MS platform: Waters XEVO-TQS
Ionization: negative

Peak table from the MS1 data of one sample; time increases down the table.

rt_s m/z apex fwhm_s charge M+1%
509 233.160 1.3e6 21 - -
511 197.308 1.2e6 18 - -
511 165.362 1.2e6 34 - -
511 297.434 8.2e5 34 - -
514 326.305 1.1e6 26 - -
514 392.817 1.1e6 24 - -
514 118.625 1.0e6 29 - -
517 232.775 1.9e6 32 - -
517 312.670 1.7e6 18 - -
517 126.180 1.4e6 18 - -
519 196.668 2.1e6 71 - -
519 194.555 1.9e6 53 - -
519 134.631 1.1e6 32 - -
522 338.533 2.1e6 13 - -
522 155.118 2.0e6 90 - -
522 293.273 1.8e6 16 - -
522 221.700 1.6e6 13 - -
522 305.756 1.5e6 66 - -
522 155.182 1.5e6 47 - -
522 120.930 1.5e6 40 - -
522 314.847 1.0e6 13 - -
524 339.493 2.1e6 26 - -
524 197.116 1.9e6 69 - -
524 301.339 1.6e6 37 - -
524 312.798 1.2e6 29 - -
524 264.785 1.2e6 40 - -
524 208.576 1.0e6 26 - -
527 118.881 2.1e6 45 - -
527 154.542 1.9e6 37 - -
527 127.973 1.9e6 55 - -
527 233.096 1.8e6 66 - -
527 205.247 1.7e6 37 - -
527 301.467 1.1e6 29 - -
527 96.921 9.7e5 18 - -
530 196.988 2.1e6 45 - -
530 312.862 1.6e6 13 - -
530 175.029 1.3e6 16 - -
530 283.862 1.3e6 21 - -
530 394.610 1.0e6 16 - -
530 224.005 9.7e5 18 - -
